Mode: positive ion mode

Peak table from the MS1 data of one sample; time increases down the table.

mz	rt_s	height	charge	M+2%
110.521	1082	2.8e1	-	-
412.751	1082	1.5e1	-	-
145.983	1082	1.5e1	-	-
109.022	1082	1.2e1	-	-
176.979	1082	1.0e1	-	-
338.844	1082	5.3e1	-	-
305.870	1082	4.3e1	-	-
502.750	1082	1.8e1	-	-
127.967	1082	1.1e1	-	-
185.964	1083	4.1e1	-	-
415.755	1083	2.0e1	-	-
607.637	1083	1.4e1	-	-
275.889	1083	3.6e1	-	-
131.973	1084	2.2e1	-	-
249.887	1084	1.2e1	-	-
382.831	1084	1.2e1	-	-
410.765	1084	2.6e1	-	-
133.970	1084	2.5e1	-	-
140.958	1084	1.7e1	-	-
153.000	1084	1.7e1	-	-
117.964	1084	1.2e1	-	-
318.797	1084	1.2e1	-	-
334.869	1085	5.6e1	-	-
310.849	1085	5.1e1	-	-
139.969	1085	5.1e1	-	-
576.667	1085	1.4e1	-	-
414.744	1085	5.2e1	-	-
110.519	1085	1.9e1	-	-
194.921	1086	1.7e1	-	-
134.478	1086	1.9e1	-	-
127.458	1086	1.1e1	-	-
125.966	1087	1.4e1	-	-
532.679	1087	1.1e1	-	-
410.771	1087	2.0e1	-	-
185.921	1087	2.0e1	-	-
507.716	1087	1.2e1	-	-
461.743	1087	1.1e1	-	-
165.448	1088	4.7e1	-	-
287.894	1088	3.9e1	-	-
408.782	1088	3.0e1	-	-
223.908	1088	1.8e1	-	-
139.965	1088	4.8e1	-	-
133.971	1088	1.8e1	-	-
386.827	1088	1.7e1	-	-
159.969	1089	5.1e1	-	-
363.785	1089	2.7e1	-	-
291.857	1089	1.7e1	-	-
125.972	1089	1.2e1	-	-
288.889	1089	1.1e1	-	-
127.456	1089	1.0e1	-	-
145.931	1089	3.2e1	-	-
171.992	1089	2.7e1	-	-
304.891	1089	2.4e1	-	-
153.943	1089	1.9e1	-	-
308.846	1089	1.1e1	-	-
144.932	1090	1.4e1	-	-
532.669	1090	1.2e1	-	-
287.889	1090	5.1e1	-	-
293.847	1090	4.9e1	-	-
145.936	1090	4.5e1	-	-
603.600	1090	1.1e1	-	-
338.841	1091	4.1e1	-	-
310.844	1091	4.1e1	-	-
230.898	1091	1.5e1	-	-
218.865	1091	1.5e1	-	-
275.889	1091	2.7e1	-	-
318.790	1091	1.7e1	-	-
129.956	1091	1.1e1	-	-
234.946	1092	4.6e1	-	-
363.792	1092	3.3e1	-	-
303.886	1092	2.6e1	-	-
144.935	1092	1.4e1	-	-
338.847	1094	4.3e1	-	-
408.787	1094	3.9e1	-	-
310.852	1094	3.3e1	-	-
260.881	1094	1.8e1	-	-
256.884	1094	2.3e1	-	-
263.866	1095	3.5e1	-	-
385.819	1095	1.5e1	-	-
131.966	1095	1.2e1	-	-
259.892	1096	2.7e1	-	-
125.966	1096	1.1e1	-	-
144.938	1097	2.6e1	-	-
241.886	1097	2.2e1	-	-
111.970	1097	5.3e1	-	-
414.739	1098	2.7e1	-	-
210.920	1098	1.6e1	-	-
115.967	1099	3.7e1	-	-
275.888	1099	2.4e1	-	-
195.921	1099	1.3e1	-	-
140.996	1099	1.1e1	-	-
236.945	1099	1.7e1	-	-
261.873	1099	1.3e1	-	-
149.956	1099	1.2e1	-	-
182.982	1100	5.0e1	-	-
126.964	1100	1.6e1	-	-
186.959	1100	5.3e1	-	-
143.960	1100	4.7e1	-	-
145.930	1100	3.7e1	-	-
114.965	1101	5.1e1	-	-
